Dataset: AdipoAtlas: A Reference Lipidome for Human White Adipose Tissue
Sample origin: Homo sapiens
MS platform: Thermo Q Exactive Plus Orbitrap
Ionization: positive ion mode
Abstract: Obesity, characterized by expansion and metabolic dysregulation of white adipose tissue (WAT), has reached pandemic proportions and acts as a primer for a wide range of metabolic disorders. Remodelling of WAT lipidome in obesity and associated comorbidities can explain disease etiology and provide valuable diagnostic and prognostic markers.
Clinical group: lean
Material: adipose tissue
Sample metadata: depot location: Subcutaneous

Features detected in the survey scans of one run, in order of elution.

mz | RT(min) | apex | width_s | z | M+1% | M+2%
297.092 | 1.00 | 1.1e6 | 5 | - | - | -
486.255 | 1.00 | 1.1e6 | 9 | - | - | -
666.391 | 1.00 | 1.1e6 | 8 | - | - | -
599.390 | 1.00 | 9.4e5 | 9 | - | - | -
618.333 | 1.00 | 9.4e5 | 9 | - | - | -
510.302 | 1.00 | 9.2e5 | 8 | - | - | -
164.128 | 1.00 | 9.0e5 | 8 | - | - | -
740.464 | 1.00 | 8.8e5 | 5 | - | - | -
194.118 | 1.00 | 8.7e5 | 10 | - | - | -
171.063 | 1.00 | 7.7e5 | 6 | - | - | -
153.066 | 1.00 | 7.6e5 | 14 | - | - | -
226.128 | 1.00 | 7.4e5 | 10 | - | - | -
362.173 | 1.00 | 7.1e5 | 6 | - | - | -
245.111 | 1.00 | 7.1e5 | 6 | - | - | -
824.484 | 1.00 | 7.0e5 | 9 | - | - | -
338.193 | 1.00 | 6.6e5 | 7 | - | - | -
247.115 | 1.00 | 6.4e5 | 3 | - | - | -
531.325 | 1.00 | 6.4e5 | 9 | - | - | -
121.040 | 1.00 | 5.6e5 | 9 | - | - | -
163.096 | 1.00 | 5.5e5 | 10 | - | - | -
129.052 | 1.01 | 5.8e6 | 10 | - | - | -
692.406 | 1.01 | 4.9e6 | 9 | - | - | -
465.286 | 1.01 | 4.5e6 | 8 | - | - | -
335.223 | 1.01 | 4.3e6 | 9 | - | - | -
652.411 | 1.01 | 3.2e6 | 9 | - | - | -
133.086 | 1.01 | 3.1e6 | 11 | - | - | -
327.201 | 1.01 | 3.1e6 | 10 | - | - | -
423.275 | 1.01 | 2.7e6 | 7 | 2 | 42 | -
212.149 | 1.01 | 2.4e6 | 10 | - | - | -
386.238 | 1.01 | 1.9e6 | 11 | - | - | -
245.100 | 1.01 | 1.8e6 | 7 | - | - | -
268.106 | 1.01 | 1.6e6 | 9 | - | - | -
150.104 | 1.01 | 1.4e6 | 9 | - | - | -
235.238 | 1.01 | 1.4e6 | 7 | - | - | -
547.822 | 1.01 | 1.3e6 | 9 | - | - | -
266.207 | 1.01 | 1.2e6 | 9 | - | - | -
254.090 | 1.01 | 1.2e6 | 7 | - | - | -
341.181 | 1.01 | 9.6e5 | 8 | - | - | -
139.050 | 1.01 | 9.0e5 | 11 | - | - | -
360.238 | 1.01 | 8.4e5 | 5 | - | - | -
